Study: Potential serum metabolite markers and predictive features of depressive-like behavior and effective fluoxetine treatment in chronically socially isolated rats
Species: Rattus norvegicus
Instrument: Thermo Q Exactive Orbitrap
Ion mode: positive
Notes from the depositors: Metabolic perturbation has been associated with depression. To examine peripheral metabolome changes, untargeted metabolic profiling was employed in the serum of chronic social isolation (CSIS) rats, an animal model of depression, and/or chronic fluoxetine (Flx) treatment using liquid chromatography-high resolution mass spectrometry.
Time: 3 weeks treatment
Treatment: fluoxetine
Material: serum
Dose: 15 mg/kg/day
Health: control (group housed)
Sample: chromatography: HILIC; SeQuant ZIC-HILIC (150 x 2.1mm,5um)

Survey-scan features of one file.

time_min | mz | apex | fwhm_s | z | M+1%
12.83 | 286.139 | 1.8e5 | 13 | - | -
12.83 | 270.063 | 1.7e5 | 30 | - | -
12.83 | 191.066 | 1.2e5 | 10 | - | -
12.83 | 228.170 | 8.2e4 | 13 | - | -
12.83 | 310.056 | 4.8e4 | 20 | - | -
12.83 | 83.081 | 4.5e4 | 40 | - | -
12.83 | 356.041 | 2.8e4 | 20 | - | -
12.83 | 96.057 | 2.6e4 | 56 | - | -
12.88 | 60.056 | 5.0e5 | 53 | - | -
12.88 | 401.173 | 1.0e5 | 17 | - | -
12.88 | 83.040 | 5.5e4 | 26 | - | -
12.88 | 154.058 | 1.9e4 | 27 | - | -
12.94 | 89.068 | 6.4e5 | 13 | - | -
12.94 | 130.159 | 4.1e5 | 17 | - | -
12.94 | 834.888 | 1.2e5 | 30 | 2 | 92
12.94 | 274.091 | 8.0e4 | 30 | - | -
12.94 | 634.217 | 6.7e4 | 16 | - | -
12.94 | 656.200 | 6.2e4 | 16 | - | -
12.94 | 261.108 | 2.3e4 | 17 | - | -
12.99 | 270.100 | 3.9e5 | 13 | - | -
12.99 | 238.045 | 2.8e5 | 13 | - | -
12.99 | 266.159 | 2.0e5 | 13 | - | -
12.99 | 260.026 | 1.6e5 | 13 | - | -
12.99 | 180.086 | 9.3e4 | 23 | - | -
12.99 | 425.211 | 6.6e4 | 13 | - | -
12.99 | 268.102 | 4.6e4 | 30 | - | -
12.99 | 250.091 | 4.0e4 | 23 | - | -
12.99 | 320.163 | 3.9e4 | 17 | - | -
12.99 | 140.010 | 3.1e4 | 23 | - | -
12.99 | 98.984 | 3.1e4 | 13 | - | -
12.99 | 155.081 | 2.3e4 | 63 | - | -
13.05 | 403.229 | 1.3e6 | 17 | 1 | 18
13.05 | 298.100 | 3.6e5 | 13 | - | -
13.05 | 305.145 | 3.2e5 | 13 | 1 | 13
13.05 | 320.082 | 1.1e5 | 17 | - | -
13.05 | 522.201 | 9.3e4 | 13 | - | -
13.05 | 342.064 | 6.0e4 | 13 | - | -
13.10 | 235.092 | 5.6e5 | 13 | 1 | 9
13.10 | 240.134 | 9.7e4 | 17 | - | -
13.10 | 81.042 | 4.9e4 | 70 | - | -
13.10 | 215.102 | 3.3e4 | 13 | - | -
13.10 | 82.065 | 2.0e4 | 57 | - | -
13.16 | 105.042 | 1.1e6 | 27 | - | -
13.16 | 133.061 | 1.4e5 | 17 | - | -
13.16 | 220.081 | 5.7e4 | 30 | - | -
13.16 | 165.010 | 2.9e4 | 86 | - | -
13.21 | 84.081 | 6.1e5 | 17 | - | -
13.21 | 135.003 | 1.3e5 | 63 | - | -
13.21 | 295.095 | 1.3e5 | 13 | - | -
13.21 | 226.951 | 1.0e5 | 103 | - | -
13.21 | 158.964 | 9.5e4 | 63 | - | -
13.21 | 138.102 | 8.0e4 | 23 | - | -
13.21 | 243.094 | 6.0e4 | 13 | - | -
13.21 | 138.055 | 5.5e4 | 96 | - | -
13.21 | 216.922 | 3.6e4 | 53 | - | -
13.21 | 103.086 | 3.3e4 | 278 | - | -
13.21 | 241.029 | 3.0e4 | 57 | - | -
13.21 | 260.123 | 2.9e4 | 27 | - | -
13.21 | 191.040 | 2.6e4 | 57 | - | -
13.21 | 238.115 | 2.4e4 | 40 | - | -
13.27 | 144.982 | 1.1e6 | 80 | - | -
13.27 | 162.112 | 8.4e5 | 57 | - | -
13.27 | 114.066 | 6.6e5 | 40 | - | -
13.27 | 130.159 | 4.5e5 | 13 | - | -
13.27 | 152.070 | 2.8e5 | 30 | 1 | 9
13.27 | 246.094 | 1.9e5 | 30 | 1 | 9
13.27 | 238.111 | 6.0e4 | 80 | - | -
13.27 | 338.155 | 5.6e4 | 20 | - | -
13.27 | 88.050 | 5.3e4 | 182 | - | -
13.27 | 151.086 | 3.6e4 | 47 | - | -
13.27 | 648.317 | 2.6e4 | 17 | - | -
13.27 | 83.044 | 2.1e4 | 119 | - | -
13.33 | 184.144 | 3.4e5 | 13 | - | -
13.33 | 169.097 | 3.2e5 | 27 | 1 | 8
13.33 | 206.102 | 1.4e5 | 23 | - | -
13.33 | 110.060 | 7.2e4 | 66 | - | -
13.33 | 134.060 | 7.0e4 | 27 | - | -
13.33 | 204.098 | 5.5e4 | 13 | - | -
13.33 | 282.117 | 2.4e4 | 23 | - | -
13.33 | 171.112 | 2.0e4 | 33 | - | -
13.33 | 140.082 | 2.0e4 | 136 | - | -
13.33 | 204.123 | 1.9e4 | 53 | - | -
13.38 | 277.046 | 4.6e5 | 13 | - | -
13.38 | 224.112 | 2.5e5 | 27 | - | -
13.38 | 299.028 | 2.4e5 | 17 | - | -
13.38 | 126.022 | 1.2e5 | 17 | - | -
13.38 | 121.065 | 2.0e4 | 43 | - | -
13.44 | 241.048 | 2.5e5 | 10 | - | -
13.44 | 698.340 | 2.4e5 | 13 | 2 | 74
13.44 | 288.191 | 1.7e5 | 20 | - | -
13.44 | 243.145 | 6.9e4 | 13 | - | -
13.44 | 302.134 | 5.8e4 | 13 | - | -
13.44 | 188.091 | 2.9e4 | 76 | - | -
13.44 | 254.094 | 2.3e4 | 96 | - | -
13.44 | 226.164 | 1.9e4 | 60 | - | -
13.49 | 197.000 | 1.5e6 | 13 | 1 | 5
13.49 | 146.980 | 1.3e6 | 13 | 1 | 5
13.49 | 138.995 | 1.3e6 | 13 | - | -
13.49 | 582.292 | 6.2e5 | 13 | 2 | 53
13.49 | 139.988 | 5.1e5 | 13 | - | -
